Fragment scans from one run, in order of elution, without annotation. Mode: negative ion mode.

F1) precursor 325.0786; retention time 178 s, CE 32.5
1. 74.8809 75
2. 80.0121 74
3. 177.0404 224
4. 196.8296 92
5. 199.9324 72
6. 217.0298 75
7. 309.0483 175
8. 325.0785 999

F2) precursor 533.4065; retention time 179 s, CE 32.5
1. 59.0124 999
2. 66.0243 112
3. 92.0997 141
4. 94.9811 136
5. 237.2614 130
6. 248.2488 120
7. 331.2180 127
8. 384.4344 150
9. 473.3861 542

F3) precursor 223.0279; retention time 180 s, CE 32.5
1. 74.9894 28
2. 92.1002 66
3. 94.9726 16
4. 183.9183 16
5. 223.0281 999

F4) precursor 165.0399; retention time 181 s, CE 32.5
1. 74.9893 80
2. 92.0972 34
3. 92.1028 62
4. 92.9997 33
5. 121.0282 47
6. 121.0645 37
7. 149.0085 999
8. 165.0402 180

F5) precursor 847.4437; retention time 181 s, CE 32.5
1. 78.9576 871
2. 186.8441 999
3. 227.8301 845
4. 421.0074 915
5. 640.9016 754

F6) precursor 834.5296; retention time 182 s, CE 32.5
1. 78.9574 246
2. 92.1000 96
3. 96.9684 49
4. 121.0200 23
5. 152.9949 469
6. 281.2477 57
7. 283.2648 999
8. 327.2320 83
9. 419.2568 192
10. 437.2662 111
11. 463.2222 40

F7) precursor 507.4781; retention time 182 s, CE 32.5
1. 53.9246 53
2. 132.8506 68
3. 171.1403 73
4. 507.4779 999

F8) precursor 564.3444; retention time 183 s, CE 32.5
1. 67.0714 21
2. 92.1000 57
3. 216.8756 23
4. 222.9058 25
5. 308.3722 31
6. 500.6946 26
7. 564.3441 999

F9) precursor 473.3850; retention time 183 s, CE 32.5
1. 59.0124 999
2. 139.0422 41
3. 157.8194 40
4. 219.0877 104
5. 387.2761 147
6. 457.3565 200
7. 473.3857 378

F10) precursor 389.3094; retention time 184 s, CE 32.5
1. 59.0124 999
2. 97.1135 23
3. 168.1597 27
4. 246.7700 28

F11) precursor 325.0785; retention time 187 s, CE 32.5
1. 92.1019 205
2. 99.8745 55
3. 100.0631 57
4. 177.0397 342
5. 267.0051 70
6. 275.8343 57
7. 293.0162 181
8. 309.0478 240
9. 325.0787 999

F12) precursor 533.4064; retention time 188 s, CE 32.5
1. 59.0124 999
2. 82.9539 70
3. 92.0969 195
4. 92.1034 286
5. 166.8771 71
6. 173.8169 69
7. 219.0878 103
8. 387.2757 139
9. 457.3549 100
10. 473.3847 650
11. 514.6792 76

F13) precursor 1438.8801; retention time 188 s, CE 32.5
1. 120.1575 492
2. 124.1463 472
3. 150.0758 519
4. 247.8489 568
5. 258.8236 523
6. 290.0885 760
7. 301.2791 513
8. 555.2905 590
9. 809.7962 575
10. 1178.3071 596
11. 1253.8660 643
12. 1383.7739 702
13. 1438.8784 999

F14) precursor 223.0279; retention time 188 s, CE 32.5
1. 53.9999 19
2. 59.4629 17
3. 60.1784 22
4. 74.3416 20
5. 149.0081 33
6. 223.0280 999

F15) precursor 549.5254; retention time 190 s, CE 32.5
1. 59.0125 60
2. 61.9866 85
3. 92.0989 268
4. 238.8947 64
5. 479.3549 75
6. 549.5272 999

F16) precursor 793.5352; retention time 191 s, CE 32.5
1. 55.8915 60
2. 59.0125 97
3. 61.9869 999
4. 86.0723 59
5. 92.0973 66
6. 92.1022 84
7. 102.8614 64
8. 253.2169 250
9. 254.2209 196
10. 255.2317 135
11. 256.2362 99
12. 257.2390 112
13. 377.8669 73
14. 390.2718 68
15. 392.0787 77
16. 400.2424 71
17. 559.3216 78
18. 613.0991 74
19. 623.0486 74
20. 651.6606 95

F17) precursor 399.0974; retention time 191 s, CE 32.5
1. 59.0123 33
2. 61.0373 26
3. 89.0413 174
4. 91.0790 25
5. 92.0993 75
6. 177.0399 278
7. 198.1350 30
8. 251.0596 999

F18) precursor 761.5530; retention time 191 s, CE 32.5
1. 59.0124 40
2. 61.9869 999
3. 73.0499 22
4. 78.9576 483
5. 80.1158 22
6. 92.1020 30
7. 122.9840 29
8. 151.1740 21
9. 168.0424 425
10. 229.7658 24
11. 253.2177 37
12. 264.7907 24
13. 415.4985 28
14. 522.6848 27
15. 687.5449 467
16. 710.8646 29

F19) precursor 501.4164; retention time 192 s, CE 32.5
1. 57.0331 21
2. 59.0124 999
3. 61.9869 26
4. 90.9847 23
5. 92.1002 45
6. 113.0598 27
7. 126.9197 24
8. 341.2202 26

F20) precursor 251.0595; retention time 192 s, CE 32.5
1. 67.9931 38
2. 92.0990 130
3. 98.0499 45
4. 138.1782 38
5. 147.1668 51
6. 161.1043 42
7. 170.1213 46
8. 173.0598 64
9. 251.0597 999

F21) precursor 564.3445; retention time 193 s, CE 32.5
1. 61.9869 475
2. 76.9809 267
3. 81.9469 236
4. 92.0999 999
5. 242.0063 277
6. 257.3230 289
7. 564.3460 954

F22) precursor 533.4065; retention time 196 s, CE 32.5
1. 51.0371 37
2. 59.0124 999
3. 80.0527 44
4. 92.0968 60
5. 92.1020 185
6. 130.0148 55
7. 219.0872 161
8. 240.7654 46
9. 311.0288 63
10. 387.2749 93
11. 457.3546 131
12. 473.3842 554

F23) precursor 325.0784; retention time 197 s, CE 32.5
1. 56.8915 65
2. 107.8577 70
3. 177.0398 152
4. 202.9034 78
5. 273.7650 86
6. 293.0174 95
7. 309.0474 168
8. 309.2804 77
9. 325.0786 999

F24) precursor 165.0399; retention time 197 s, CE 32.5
1. 74.9894 62
2. 91.0207 48
3. 92.0988 60
4. 121.0282 37
5. 149.0085 999
6. 165.0401 218

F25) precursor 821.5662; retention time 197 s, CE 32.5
1. 59.0123 76
2. 61.9869 999
3. 78.9575 49
4. 136.9010 40
5. 195.9823 48
6. 202.0458 43
7. 255.2326 163
8. 256.2366 150
9. 257.2396 103
10. 261.1288 53
11. 281.2484 351
12. 282.2523 411
13. 283.2555 200
14. 747.5646 49

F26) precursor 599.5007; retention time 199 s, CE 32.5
1. 61.9869 999
2. 92.1014 52

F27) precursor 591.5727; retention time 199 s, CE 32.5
1. 87.1178 88
2. 92.1006 292
3. 154.9573 88
4. 183.0397 85
5. 271.2454 100
6. 449.1766 108
7. 555.9647 117
8. 591.5743 999

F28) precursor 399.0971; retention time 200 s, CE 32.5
1. 58.9168 104
2. 59.0123 155
3. 89.0412 211
4. 92.1036 241
5. 163.8827 113
6. 177.0400 337
7. 251.0601 999
8. 257.0424 124

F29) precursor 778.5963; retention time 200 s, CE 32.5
1. 59.0123 96
2. 92.1019 117
3. 137.8311 36
4. 187.0867 33
5. 227.2023 70
6. 241.2169 102
7. 255.2330 999
8. 269.2512 45
9. 329.2466 64
10. 341.0055 41
11. 374.9113 42
12. 420.9149 42
13. 436.7880 42
14. 466.3324 54
15. 545.9495 48
16. 550.7414 36
17. 704.5653 102
18. 724.3535 39

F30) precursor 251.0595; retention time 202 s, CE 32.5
1. 92.0987 62
2. 92.1037 54
3. 208.1205 40
4. 235.0288 55
5. 251.0596 999

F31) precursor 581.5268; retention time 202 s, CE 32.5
1. 59.0122 363
2. 60.9751 225
3. 92.0996 999
4. 124.0408 246
5. 140.9191 259
6. 269.9487 246
7. 306.2395 290

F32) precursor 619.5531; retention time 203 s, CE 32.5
1. 50.9980 65
2. 83.0236 999
3. 92.1001 421
4. 183.1663 82
5. 244.8500 92
6. 580.7622 101
7. 590.7896 89

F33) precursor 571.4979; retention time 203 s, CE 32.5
1. 59.0123 478
2. 82.9022 362
3. 92.1025 999
4. 94.0101 352

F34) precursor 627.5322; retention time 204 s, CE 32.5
1. 59.0124 38
2. 61.9869 999
3. 92.1008 52
4. 121.9838 29
5. 126.0294 26
6. 251.2163 34

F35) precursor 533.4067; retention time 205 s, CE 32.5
1. 59.0124 999
2. 62.0917 67
3. 92.1013 268
4. 164.8256 64
5. 219.0871 136
6. 225.0726 66
7. 228.0677 70
8. 294.7148 75
9. 387.2764 98
10. 457.3532 145
11. 473.3863 655

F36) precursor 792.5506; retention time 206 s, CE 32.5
1. 59.0123 148
2. 61.0467 39
3. 77.0369 36
4. 78.9576 97
5. 92.0982 74
6. 92.1036 88
7. 104.8976 37
8. 121.0555 36
9. 140.0108 45
10. 207.1535 49
11. 227.2017 77
12. 255.2332 999
13. 257.1902 44
14. 279.0691 41
15. 283.2652 419
16. 306.3770 47
17. 329.2486 588
18. 442.7291 40

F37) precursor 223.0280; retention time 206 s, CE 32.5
1. 74.9893 70
2. 74.9956 16
3. 92.0989 31
4. 92.1044 18
5. 92.9998 24
6. 142.9025 19
7. 144.1676 19
8. 149.0087 39
9. 223.0280 999

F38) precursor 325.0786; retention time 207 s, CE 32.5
1. 92.0993 373
2. 177.0410 246
3. 262.2776 109
4. 293.0138 154
5. 309.0501 203
6. 325.0787 999

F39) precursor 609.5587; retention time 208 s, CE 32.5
1. 59.0123 258
2. 59.9253 204
3. 60.0302 236
4. 92.0968 304
5. 92.1018 999
6. 123.1048 221
7. 205.1011 299
8. 318.8236 235
9. 320.7597 276

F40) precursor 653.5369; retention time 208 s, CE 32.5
1. 59.0124 999
2. 76.9664 31
3. 84.9674 30
4. 92.0983 90
5. 146.9437 40
6. 263.7152 34

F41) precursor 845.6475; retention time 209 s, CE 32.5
1. 59.0124 145
2. 61.9869 532
3. 78.9576 431
4. 83.9573 28
5. 168.0422 454
6. 193.0095 33
7. 279.2333 141
8. 280.2372 40
9. 281.2486 999
10. 282.2522 619
11. 652.3961 39
12. 771.6456 276

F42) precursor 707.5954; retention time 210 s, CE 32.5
1. 59.0120 38
2. 61.9869 999
3. 82.9134 46
4. 92.0967 45
5. 92.1020 145
6. 220.2498 46
7. 465.7420 52
8. 496.0406 51
9. 507.4820 53
10. 557.1862 51
11. 596.6080 49

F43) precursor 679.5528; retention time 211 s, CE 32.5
1. 57.9702 60
2. 59.0124 999
3. 64.0926 53
4. 73.9219 55
5. 75.8846 64
6. 91.9585 58
7. 266.1515 75
8. 569.6103 74
9. 604.0114 73
10. 619.5907 145
11. 621.6992 74

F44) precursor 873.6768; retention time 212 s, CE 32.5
1. 61.9869 999
2. 78.9576 504
3. 92.1022 76
4. 131.0807 21
5. 168.0418 364
6. 185.8773 22
7. 199.1100 22
8. 240.2058 26
9. 281.2482 49
10. 348.2969 27
11. 540.8324 24
12. 721.8825 26
13. 799.6699 463

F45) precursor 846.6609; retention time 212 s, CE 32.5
1. 59.0124 116
2. 61.9870 99
3. 78.9577 118
4. 86.0879 20
5. 168.0422 130
6. 224.0695 46
7. 255.2332 55
8. 281.2489 999
9. 282.2521 36
10. 283.2648 334
11. 308.6794 22
12. 309.2801 58
13. 369.6980 24
14. 375.2968 23
15. 440.8797 22
16. 508.3381 26
17. 589.9750 21
18. 612.1709 27
19. 724.4061 25
20. 745.2025 24
21. 772.6310 65

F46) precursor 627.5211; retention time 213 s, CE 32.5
1. 59.0124 999
2. 61.9869 207
3. 92.1015 112
4. 92.8796 35
5. 278.0941 33
6. 286.9124 34
7. 493.1411 30

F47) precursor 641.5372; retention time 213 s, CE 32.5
1. 59.0123 497
2. 61.9868 286
3. 89.0129 335
4. 92.0986 999
5. 94.9707 386
6. 159.8261 369
7. 174.1483 422

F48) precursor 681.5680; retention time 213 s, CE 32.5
1. 59.0124 999
2. 61.9869 126
3. 176.9812 30
4. 237.2238 36
5. 338.3471 34
6. 364.3592 70
7. 365.3610 95
8. 385.7776 31
9. 390.8008 27
10. 393.3929 41
11. 519.5856 32
12. 621.6031 173

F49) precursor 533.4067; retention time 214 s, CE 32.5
1. 59.0125 999
2. 92.1015 135
3. 160.8334 125
4. 194.7966 161
5. 219.0876 237
6. 238.7262 120
7. 328.0772 147
8. 457.3589 155
9. 473.3849 476

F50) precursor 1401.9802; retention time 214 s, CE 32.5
1. 152.9947 745
2. 206.9304 116
3. 227.2004 125
4. 253.2176 999
5. 255.2330 725
6. 281.2498 912
7. 389.2106 338
8. 391.2240 208
9. 409.4277 93
10. 592.8354 100
11. 594.9775 93
12. 633.9639 98
13. 671.4716 166
14. 673.4821 138
15. 694.4221 112
16. 727.7913 100
17. 799.6675 97
18. 884.4123 135
19. 1048.6581 107
20. 1074.9606 111

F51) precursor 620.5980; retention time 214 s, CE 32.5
1. 130.0350 336
2. 191.0230 340
3. 192.9446 364
4. 201.2581 335
5. 235.2055 327
6. 237.2233 327
7. 321.3166 340
8. 337.0893 370
9. 364.3586 999
10. 392.3882 420
11. 620.5901 527

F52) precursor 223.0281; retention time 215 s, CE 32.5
1. 74.9894 68
2. 118.0180 34
3. 223.0280 999

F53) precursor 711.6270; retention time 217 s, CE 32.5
1. 59.0124 38
2. 61.9869 999
3. 92.0983 27

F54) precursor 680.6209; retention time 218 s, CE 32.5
1. 59.0123 999
2. 174.0881 140
3. 200.7841 162
4. 266.0534 127
5. 321.3152 163
6. 364.3595 369
7. 620.6008 498

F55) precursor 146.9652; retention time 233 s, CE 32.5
1. 61.9869 999

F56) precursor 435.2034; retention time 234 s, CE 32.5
1. 59.0124 999
2. 61.0503 60
3. 61.9868 108
4. 95.9245 67
5. 109.8565 69
6. 142.8424 61
7. 225.0152 59
8. 294.8008 72
9. 387.2250 84

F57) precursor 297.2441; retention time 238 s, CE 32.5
1. 87.0073 85
2. 137.0122 85
3. 297.2436 999

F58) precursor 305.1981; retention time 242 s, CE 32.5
1. 59.0124 149
2. 61.9830 103
3. 61.9871 112
4. 114.9562 131
5. 144.1395 138
6. 170.8280 142
7. 219.0871 867
8. 271.1721 125
9. 289.1658 566
10. 305.1970 999

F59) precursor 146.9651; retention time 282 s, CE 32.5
1. 61.9869 999

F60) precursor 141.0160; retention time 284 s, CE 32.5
1. 59.0124 999

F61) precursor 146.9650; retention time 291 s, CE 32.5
1. 61.9869 999

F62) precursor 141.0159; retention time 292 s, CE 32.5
1. 59.0124 999

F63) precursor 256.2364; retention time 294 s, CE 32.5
1. 54.4848 19
2. 56.3248 17
3. 77.1481 24
4. 78.4850 20
5. 92.1013 21
6. 139.0408 25
7. 210.5445 23
8. 256.2364 999

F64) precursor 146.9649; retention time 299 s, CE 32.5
1. 61.9869 999

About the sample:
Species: Homo sapiens
MS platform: Thermo Q Exactive Orbitrap
This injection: method: negative ion mode, C18 reversed phase; extract: methanol; material: melanoma cells; strain: A375; chromatography: Reversed phase; Phenomenex Kinetex C18 (30 x 2.1mm,1.7 um)
Study: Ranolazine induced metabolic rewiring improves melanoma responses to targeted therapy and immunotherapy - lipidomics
